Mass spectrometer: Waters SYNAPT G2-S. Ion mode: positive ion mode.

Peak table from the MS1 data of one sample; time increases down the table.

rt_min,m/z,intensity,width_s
1.75,365.084,2.3e3,5
1.75,164.036,2.2e3,4
1.75,237.123,2.0e3,6
1.75,317.120,1.4e3,7
1.75,122.028,1.1e3,12
1.75,276.090,9.2e2,13
1.75,209.081,8.1e2,7
1.75,191.070,6.6e2,13
1.75,193.050,5.4e2,4
1.77,146.060,5.0e3,4
1.77,202.108,4.4e3,3
1.77,149.060,3.6e3,5
1.77,274.111,2.1e3,6
1.77,192.066,1.8e3,4
1.77,195.065,1.3e3,3
1.77,216.123,1.2e3,11
1.77,205.123,6.5e2,36
1.77,103.055,5.9e2,12
1.79,179.071,6.7e3,4
1.79,332.134,5.5e3,3
1.79,153.055,5.0e3,4
1.79,283.165,4.8e3,3
1.79,137.060,4.1e3,4
1.79,107.050,4.1e3,4
1.79,189.052,3.9e3,6
1.79,445.264,3.5e3,4
1.79,462.291,3.2e3,3
1.79,269.009,3.1e3,6
1.79,250.111,2.8e3,5
1.79,211.144,2.6e3,3
1.79,131.086,2.6e3,7
1.79,156.102,2.4e3,6
1.79,311.168,2.4e3,3
1.79,222.076,2.3e3,5
1.79,125.060,1.7e3,4
1.79,467.246,1.5e3,4
1.79,128.107,1.4e3,11
1.79,290.991,1.4e3,8
1.79,200.129,1.1e3,16
1.79,141.091,7.8e2,11
1.79,345.007,6.7e2,5
1.80,265.155,6.0e3,5
1.80,254.102,5.9e3,4
1.80,225.123,4.1e3,6
1.80,221.129,3.6e3,4
1.80,178.086,3.3e3,4
1.80,205.097,2.0e3,5
1.80,237.159,1.9e3,4
1.80,162.092,1.5e3,5
1.80,457.111,1.5e3,3
1.80,211.097,1.0e3,7
1.80,276.085,9.5e2,4
1.80,117.071,7.2e2,12
1.80,223.133,5.9e2,9
1.82,251.139,6.2e3,4
1.82,180.102,3.7e3,4
1.82,192.103,3.5e3,4
1.82,149.097,3.4e3,15
1.82,406.206,3.2e3,3
1.82,295.128,2.9e3,4
1.82,427.135,2.8e3,3
1.82,167.107,2.2e3,5
1.82,220.097,2.2e3,5
1.82,259.109,2.1e3,5
1.82,447.091,1.9e3,4
1.82,198.113,1.9e3,8
1.82,163.112,1.6e3,7
1.82,145.102,1.6e3,11
1.82,238.106,1.6e3,5
1.82,153.091,1.2e3,14
1.82,150.055,1.2e3,4
1.82,173.096,1.1e3,7
1.82,147.080,9.5e2,25
1.82,148.061,8.5e2,4
1.82,320.115,7.2e2,9
1.82,108.045,5.6e2,12
1.82,181.122,5.0e2,6
1.84,221.092,7.5e3,3
1.84,175.148,6.3e3,4
1.84,130.065,5.5e3,5
1.84,271.060,4.5e3,4
1.84,243.065,3.6e3,4
1.84,285.084,3.6e3,5
1.84,158.061,3.3e3,3
1.84,316.212,2.3e3,3
1.84,240.123,2.2e3,4
1.84,119.086,2.1e3,4
1.84,207.066,1.9e3,5
1.84,327.140,1.5e3,7
1.84,387.202,1.4e3,4
1.84,132.045,1.3e3,4
1.84,242.139,1.3e3,10
1.84,152.107,1.2e3,4
1.84,282.144,1.1e3,6
1.84,106.066,8.9e2,5
1.84,280.118,4.3e2,10
1.85,227.139,6.4e3,5
1.85,195.101,3.7e3,4
1.85,387.163,2.9e3,6
1.85,246.170,2.0e3,6
